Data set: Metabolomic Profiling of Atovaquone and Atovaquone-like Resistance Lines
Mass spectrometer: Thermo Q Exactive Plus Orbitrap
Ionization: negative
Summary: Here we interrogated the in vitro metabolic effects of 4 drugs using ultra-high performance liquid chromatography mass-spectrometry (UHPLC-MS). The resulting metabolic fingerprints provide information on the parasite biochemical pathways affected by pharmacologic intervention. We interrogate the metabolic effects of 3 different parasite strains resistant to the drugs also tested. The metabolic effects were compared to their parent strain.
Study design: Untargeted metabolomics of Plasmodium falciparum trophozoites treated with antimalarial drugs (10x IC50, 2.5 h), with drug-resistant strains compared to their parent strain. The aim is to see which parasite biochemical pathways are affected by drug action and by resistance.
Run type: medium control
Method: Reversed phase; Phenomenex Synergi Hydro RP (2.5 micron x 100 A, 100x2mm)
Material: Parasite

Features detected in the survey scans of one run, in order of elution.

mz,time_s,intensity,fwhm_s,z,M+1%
347.204,1068,1.1e5,6,-,-
278.153,1068,3.7e5,6,1,17
371.059,1068,3.2e5,5,1,24
485.360,1068,2.8e5,5,1,25
348.201,1068,1.9e5,6,1,15
471.344,1069,3.8e5,5,1,27
497.432,1069,2.1e5,8,1,30
529.422,1069,1.6e5,11,1,31
324.179,1069,1.2e5,6,-,-
402.286,1069,1.2e5,6,1,23
257.187,1069,8.7e4,13,-,-
274.166,1070,3.6e5,7,1,14
264.137,1070,6.0e5,6,1,14
272.187,1070,5.2e5,9,1,17
316.213,1070,4.4e5,6,1,17
565.459,1070,2.1e5,5,1,35
388.271,1070,1.4e5,6,1,25
316.168,1071,3.6e5,5,1,18
297.182,1071,2.2e5,11,1,15
275.187,1071,1.5e5,8,1,19
279.208,1071,1.4e5,6,1,17
453.443,1071,1.3e5,6,1,28
355.260,1071,1.0e5,11,-,-
452.313,1071,9.7e4,7,-,-
338.270,1072,1.4e5,6,1,24
284.151,1073,1.6e5,7,1,17
390.151,1073,1.0e5,16,-,-
439.318,1074,2.7e5,6,1,26
434.303,1074,2.6e5,7,1,26
294.132,1074,1.2e5,17,-,-
595.443,1074,1.1e5,5,1,33
284.104,1075,6.3e5,9,-,-
386.255,1075,3.9e5,13,1,23
385.271,1075,2.2e5,15,1,24
509.359,1075,2.2e5,16,1,31
286.100,1075,2.0e5,9,-,-
436.319,1075,1.8e5,13,1,26
413.265,1075,1.4e5,9,-,-
526.386,1075,1.2e5,16,1,34
527.370,1075,1.2e5,15,1,27
511.339,1075,1.2e5,16,1,30
533.237,1075,1.1e5,10,-,-
261.171,1075,1.0e5,13,-,-
491.274,1075,8.4e4,5,-,-
324.122,1076,4.6e5,8,1,11
469.292,1076,3.3e5,9,1,26
298.943,1076,3.0e5,5,-,-
973.548,1076,1.8e5,7,1,45
322.133,1076,1.6e5,12,1,14
346.104,1076,1.4e5,10,-,-
480.344,1076,1.3e5,6,1,26
326.070,1076,1.3e5,8,-,-
497.323,1076,1.1e5,16,1,28
439.282,1076,1.1e5,14,1,33
539.334,1076,1.1e5,10,1,35
458.331,1076,9.8e4,8,-,-
718.397,1076,9.5e4,5,1,43
467.312,1076,5.2e5,8,1,23
272.150,1076,2.7e5,7,1,15
311.122,1077,1.2e5,8,-,-
507.305,1077,8.8e4,5,1,30
456.307,1077,4.5e5,6,1,17
457.328,1077,3.4e5,9,-,-
300.182,1077,2.3e5,16,1,18
524.370,1077,2.1e5,16,1,30
253.192,1077,1.9e5,10,-,-
290.158,1077,1.0e5,10,-,-
287.197,1077,1.0e5,11,-,-
285.107,1077,8.8e4,9,-,-
449.303,1077,8.1e4,7,-,-
485.323,1078,4.3e5,6,1,28
471.307,1078,4.1e5,8,1,28
525.354,1078,4.1e5,12,1,31
540.365,1078,1.7e5,10,1,28
260.150,1078,1.2e5,14,-,-
538.349,1078,1.2e5,9,1,31
294.171,1078,2.9e5,8,1,17
328.177,1078,1.6e5,13,1,20
507.269,1078,1.4e5,5,1,26
482.360,1078,9.1e4,11,1,28
441.298,1078,8.3e4,22,-,-
484.339,1078,8.0e4,18,-,-
523.339,1079,2.7e5,12,-,-
252.137,1079,1.0e5,11,-,-
331.173,1080,6.2e5,15,-,-
264.197,1080,5.7e5,8,1,17
452.266,1080,4.1e5,6,-,-
470.324,1080,2.5e5,13,1,23
485.340,1080,1.7e5,9,1,33
256.228,1080,1.3e5,7,1,17
493.328,1080,9.2e4,22,-,-
521.323,1080,9.2e4,8,1,31
345.281,1080,2.0e5,8,-,-
533.393,1080,1.8e5,8,1,31
317.208,1080,8.4e4,8,-,-
524.342,1081,8.3e4,12,-,-
366.263,1081,2.2e5,9,1,21
333.173,1081,1.7e5,14,-,-
495.344,1081,1.4e5,15,1,29
303.193,1081,1.0e5,8,-,-
343.260,1082,2.3e5,8,-,-
512.370,1082,9.4e4,9,-,-
354.265,1084,1.2e5,7,-,-
278.153,1084,1.9e5,7,1,15
497.360,1084,1.6e5,10,1,23
499.448,1084,9.0e4,7,1,32
390.284,1084,8.0e4,7,-,-
284.224,1085,3.4e5,10,1,18
250.158,1085,2.9e5,6,1,13
566.454,1085,1.2e5,15,1,39
310.239,1085,9.7e4,7,-,-
334.179,1085,9.4e4,13,-,-
306.184,1085,9.1e4,7,-,-
375.279,1085,8.8e4,5,-,-
522.355,1086,1.9e5,6,1,31
495.417,1086,1.5e5,5,1,25
344.979,1086,2.3e5,6,-,-
286.239,1087,2.6e5,17,1,19
418.264,1087,2.4e5,4,1,21
455.350,1087,2.3e5,4,1,25
295.203,1087,2.0e5,7,1,17
483.344,1087,1.5e5,5,1,26
328.286,1087,1.3e5,7,1,23
331.180,1087,1.2e5,5,-,-
267.172,1087,1.2e5,9,-,-
369.276,1087,9.9e4,10,1,23
506.360,1087,9.7e4,6,1,32
340.286,1087,8.4e4,7,-,-
251.132,1087,3.7e5,6,-,-
346.185,1087,2.9e5,5,1,15
489.295,1087,2.4e5,5,1,24
345.189,1087,1.4e5,5,-,-
276.137,1087,1.3e5,5,-,-
432.279,1087,1.1e5,4,-,-
399.287,1087,8.0e4,5,-,-
322.164,1088,3.2e5,5,1,17
481.329,1088,2.2e5,5,1,22
277.133,1088,1.0e5,5,-,-
438.287,1089,1.0e5,5,1,26
482.324,1089,8.8e4,5,-,-
351.266,1089,4.6e5,6,1,20
301.177,1089,3.6e5,6,-,-
337.286,1089,1.4e5,7,1,21
386.328,1089,9.0e4,9,1,26
342.265,1089,8.6e4,6,-,-
550.386,1089,8.4e4,6,1,39
292.153,1090,2.8e5,7,1,17
536.371,1090,1.8e5,9,1,35
282.948,1090,1.6e5,5,-,-
520.376,1090,9.5e4,5,1,32
421.308,1090,2.3e5,7,1,26
345.195,1090,1.9e5,8,1,18
333.219,1092,1.8e5,5,1,20
334.173,1092,8.0e4,7,-,-
296.151,1092,8.0e4,7,-,-
267.208,1093,2.2e5,7,1,17
335.169,1093,1.6e5,7,-,-
440.302,1093,1.2e5,7,1,23
352.177,1093,9.4e4,6,-,-
478.279,1093,9.3e4,5,-,-
456.297,1093,1.6e5,5,1,26
509.323,1093,1.5e5,6,1,29
724.414,1093,8.5e4,5,1,40
262.122,1094,2.4e5,8,1,15
334.179,1095,3.3e5,9,-,-
528.354,1095,1.4e5,5,1,25
525.355,1095,3.2e5,9,1,29
336.176,1095,9.2e4,8,-,-
597.413,1096,1.4e5,5,1,43
473.323,1096,1.2e5,5,1,24
278.153,1096,9.2e4,18,-,-
286.166,1096,3.8e5,13,1,14
279.148,1096,2.8e5,7,1,14
542.381,1096,2.3e5,5,1,30
454.329,1096,1.8e5,6,1,26
526.386,1097,1.8e5,11,1,31
349.196,1097,1.3e5,6,-,-
404.227,1097,1.1e5,8,-,-
330.192,1097,1.0e5,37,1,21
487.350,1097,9.5e4,5,1,23
335.211,1098,2.5e5,10,1,18
270.244,1098,2.1e5,37,1,19
307.155,1098,1.3e5,6,-,-
356.281,1098,8.6e4,7,-,-
359.292,1098,2.9e5,10,1,20
352.213,1099,9.0e4,38,-,-
354.192,1099,8.9e4,8,-,-
298.275,1099,2.9e5,7,1,18
428.313,1099,1.8e5,10,-,-
330.229,1101,2.5e5,14,1,18
294.244,1101,1.6e5,7,1,18
285.182,1101,1.5e5,7,-,-
289.087,1101,1.2e5,5,1,19
510.391,1101,1.1e5,17,1,34
356.208,1102,3.3e5,9,1,21
319.216,1102,2.2e5,10,1,19
453.370,1102,3.2e5,7,1,28
393.349,1102,1.6e5,8,1,28
349.190,1102,1.4e5,11,-,-
540.365,1102,1.0e5,17,1,27
